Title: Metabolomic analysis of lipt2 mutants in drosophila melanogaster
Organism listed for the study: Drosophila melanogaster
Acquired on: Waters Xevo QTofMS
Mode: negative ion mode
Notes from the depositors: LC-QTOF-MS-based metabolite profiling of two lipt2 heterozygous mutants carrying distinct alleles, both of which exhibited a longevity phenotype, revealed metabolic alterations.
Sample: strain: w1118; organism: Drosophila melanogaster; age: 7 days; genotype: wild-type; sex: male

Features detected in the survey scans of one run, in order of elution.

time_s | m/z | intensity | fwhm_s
194 | 89.023 | 8.1e0 | 4
194 | 299.012 | 5.1e0 | 8
194 | 105.020 | 5.1e0 | 4
197 | 60.017 | 6.7e0 | 9
197 | 174.948 | 4.1e0 | 6
198 | 240.971 | 1.5e1 | 7
199 | 218.011 | 9.8e0 | 7
199 | 199.048 | 5.1e0 | 6
199 | 133.058 | 3.0e0 | 5
199 | 87.051 | 3.0e0 | 6
199 | 219.005 | 4.1e0 | 4
201 | 240.977 | 1.2e1 | 6
202 | 105.021 | 4.1e0 | 5
203 | 87.046 | 5.1e0 | 9
204 | 120.031 | 2.0e0 | 4
204 | 118.921 | 1.2e1 | 4
206 | 99.010 | 1.1e1 | 5
207 | 172.837 | 8.1e0 | 6
209 | 70.951 | 2.0e0 | 4
211 | 240.970 | 1.4e1 | 8
211 | 242.975 | 8.1e0 | 8
211 | 174.957 | 3.0e0 | 6
212 | 89.025 | 8.1e0 | 11
213 | 102.959 | 3.0e0 | 4
215 | 244.968 | 9.1e0 | 8
215 | 87.048 | 6.1e0 | 6
216 | 128.960 | 7.1e0 | 8
218 | 60.019 | 9.1e0 | 8
218 | 143.022 | 5.1e0 | 5
218 | 142.020 | 1.2e1 | 29
218 | 218.010 | 9.1e0 | 15
219 | 201.025 | 6.8e0 | 6
222 | 96.966 | 7.1e0 | 11
222 | 284.984 | 4.1e0 | 5
225 | 60.016 | 1.0e1 | 5
225 | 242.967 | 1.0e1 | 11
226 | 228.045 | 1.0e1 | 7
229 | 132.867 | 5.1e0 | 8
229 | 70.948 | 4.1e0 | 6
231 | 96.963 | 9.1e0 | 7
231 | 187.006 | 3.0e0 | 7
232 | 299.006 | 3.0e0 | 4
232 | 87.044 | 5.1e0 | 5
235 | 242.972 | 1.1e1 | 11
236 | 89.024 | 8.1e0 | 3
236 | 117.019 | 1.3e1 | 5
236 | 172.834 | 5.1e0 | 4
237 | 72.943 | 4.1e0 | 5
238 | 114.058 | 4.1e0 | 4
239 | 201.025 | 6.1e0 | 7
239 | 223.022 | 6.1e0 | 5
239 | 117.059 | 5.8e0 | 2
239 | 73.030 | 4.1e0 | 6
240 | 240.968 | 1.3e1 | 7
240 | 89.028 | 7.1e0 | 4
240 | 90.998 | 5.1e0 | 4
241 | 220.992 | 4.1e0 | 6
243 | 89.023 | 1.1e1 | 12
243 | 128.958 | 7.1e0 | 7
243 | 60.019 | 6.1e0 | 15
244 | 242.965 | 8.1e0 | 4
244 | 230.984 | 5.1e0 | 7
246 | 71.014 | 7.9e0 | 6
246 | 245.955 | 6.1e0 | 4
248 | 157.997 | 8.1e0 | 10
249 | 73.030 | 2.0e0 | 6
250 | 128.962 | 6.1e0 | 5
251 | 188.973 | 1.2e1 | 8
251 | 102.961 | 4.1e0 | 4
252 | 116.975 | 3.0e0 | 5
254 | 158.991 | 7.1e0 | 6
254 | 87.048 | 4.1e0 | 4
255 | 242.966 | 1.1e1 | 11
255 | 61.020 | 3.0e0 | 7
255 | 70.949 | 3.0e0 | 4
255 | 142.019 | 1.5e1 | 6
256 | 299.007 | 8.6e0 | 13
256 | 171.068 | 3.0e0 | 8
257 | 128.963 | 8.1e0 | 7
257 | 218.007 | 7.1e0 | 7
260 | 232.991 | 1.2e1 | 6
260 | 221.000 | 6.1e0 | 6
260 | 118.926 | 5.1e0 | 6
260 | 154.999 | 3.0e0 | 8
262 | 142.024 | 1.1e1 | 6
262 | 172.833 | 5.1e0 | 9
263 | 188.972 | 1.0e1 | 8
263 | 209.007 | 4.1e0 | 5
263 | 61.021 | 3.0e0 | 3
264 | 87.044 | 6.1e0 | 6
265 | 158.980 | 5.1e0 | 5
267 | 232.988 | 1.2e1 | 6
267 | 91.002 | 5.1e0 | 6
267 | 157.998 | 5.1e0 | 14
269 | 223.024 | 7.1e0 | 4
270 | 168.834 | 5.1e0 | 8
271 | 148.959 | 1.1e1 | 4
271 | 170.835 | 5.1e0 | 6
273 | 240.967 | 1.4e1 | 5
273 | 120.044 | 4.1e0 | 6
